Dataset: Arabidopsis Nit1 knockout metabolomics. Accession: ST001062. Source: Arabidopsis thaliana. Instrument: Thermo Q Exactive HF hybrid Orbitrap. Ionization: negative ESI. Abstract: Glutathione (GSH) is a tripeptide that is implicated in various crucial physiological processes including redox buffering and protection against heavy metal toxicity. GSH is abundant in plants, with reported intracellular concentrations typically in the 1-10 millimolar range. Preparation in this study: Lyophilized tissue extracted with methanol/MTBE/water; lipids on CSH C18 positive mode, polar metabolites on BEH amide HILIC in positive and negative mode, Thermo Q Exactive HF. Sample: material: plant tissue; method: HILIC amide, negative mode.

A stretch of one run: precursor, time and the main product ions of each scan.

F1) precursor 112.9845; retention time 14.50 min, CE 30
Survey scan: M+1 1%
Mz: 68.9943 intensity: 100

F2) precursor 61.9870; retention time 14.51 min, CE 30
Mz: 61.9870 intensity: 100

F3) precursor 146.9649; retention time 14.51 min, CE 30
Mz: 61.9870 intensity: 100

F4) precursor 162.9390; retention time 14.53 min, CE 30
Mz: 61.9870 intensity: 100

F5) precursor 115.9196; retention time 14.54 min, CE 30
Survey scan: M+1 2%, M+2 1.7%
Mz: 115.9198 intensity: 100
Mz: 116.0243 intensity: 50

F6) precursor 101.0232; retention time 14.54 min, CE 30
Mz: 73.0282 intensity: 100
Mz: 101.0232 intensity: 72
Mz: 59.0125 intensity: 36
Mz: 77.0889 intensity: 21

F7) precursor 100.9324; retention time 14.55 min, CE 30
Mz: 100.9325 intensity: 100
Mz: 73.0282 intensity: 11
Mz: 59.0126 intensity: 8
Mz: 71.0125 intensity: 2
Mz: 58.0323 intensity: 2

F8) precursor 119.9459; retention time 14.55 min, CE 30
Mz: 61.9870 intensity: 100

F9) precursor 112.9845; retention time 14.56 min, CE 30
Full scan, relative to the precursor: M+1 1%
Mz: 92.9722 intensity: 100
Mz: 96.2371 intensity: 95
Mz: 68.9946 intensity: 93
Mz: 53.1527 intensity: 88
Mz: 64.8421 intensity: 86

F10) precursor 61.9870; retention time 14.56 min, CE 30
Mz: 61.9870 intensity: 100

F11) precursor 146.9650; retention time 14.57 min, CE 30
Mz: 61.9870 intensity: 100

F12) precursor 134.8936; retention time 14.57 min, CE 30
Mz: 134.8936 intensity: 100
Mz: 92.2188 intensity: 2

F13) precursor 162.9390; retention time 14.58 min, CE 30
Mz: 61.9870 intensity: 100

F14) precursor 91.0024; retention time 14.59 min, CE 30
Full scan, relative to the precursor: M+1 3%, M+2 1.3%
Mz: 69.9051 intensity: 100
Mz: 89.0725 intensity: 93

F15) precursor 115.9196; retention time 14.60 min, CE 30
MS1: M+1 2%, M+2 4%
Mz: 115.9196 intensity: 100
Mz: 57.0537 intensity: 43
Mz: 105.0078 intensity: 42

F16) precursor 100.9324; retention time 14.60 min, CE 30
Mz: 100.9324 intensity: 100
Mz: 73.0281 intensity: 9
Mz: 59.0126 intensity: 7
Mz: 71.0125 intensity: 2

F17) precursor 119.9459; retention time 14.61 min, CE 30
Mz: 61.9871 intensity: 100

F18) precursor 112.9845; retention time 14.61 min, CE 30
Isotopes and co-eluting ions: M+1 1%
Mz: 68.9944 intensity: 100
Mz: 73.2254 intensity: 53
Mz: 82.2986 intensity: 50
Mz: 99.0844 intensity: 45
Mz: 73.7233 intensity: 42

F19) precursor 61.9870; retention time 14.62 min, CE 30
Mz: 61.9870 intensity: 100

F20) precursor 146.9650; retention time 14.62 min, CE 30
Mz: 61.9870 intensity: 100

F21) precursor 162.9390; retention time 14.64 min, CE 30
Mz: 61.9870 intensity: 100

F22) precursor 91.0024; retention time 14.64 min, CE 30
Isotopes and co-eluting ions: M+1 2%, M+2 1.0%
Mz: 66.3808 intensity: 100
Mz: 69.2903 intensity: 92
Mz: 69.9602 intensity: 87

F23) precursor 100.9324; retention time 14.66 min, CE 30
Mz: 100.9324 intensity: 100
Mz: 73.0282 intensity: 11
Mz: 59.0126 intensity: 4
Mz: 68.0349 intensity: 2

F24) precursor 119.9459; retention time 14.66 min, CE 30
Mz: 61.9870 intensity: 100

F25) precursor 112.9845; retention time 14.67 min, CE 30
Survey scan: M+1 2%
Mz: 68.9944 intensity: 100
Mz: 101.6990 intensity: 56
Mz: 71.1836 intensity: 54
Mz: 85.9992 intensity: 50
Mz: 75.5482 intensity: 50

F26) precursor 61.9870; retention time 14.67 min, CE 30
Mz: 61.9870 intensity: 100

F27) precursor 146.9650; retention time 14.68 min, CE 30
Mz: 61.9870 intensity: 100

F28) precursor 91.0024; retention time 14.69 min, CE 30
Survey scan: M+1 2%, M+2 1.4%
Mz: 57.7687 intensity: 100

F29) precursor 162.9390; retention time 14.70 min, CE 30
Mz: 61.9870 intensity: 100

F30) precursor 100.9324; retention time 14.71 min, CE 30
Mz: 100.9324 intensity: 100
Mz: 73.0282 intensity: 12
Mz: 59.0126 intensity: 7
Mz: 71.0122 intensity: 2
Mz: 71.9113 intensity: 2
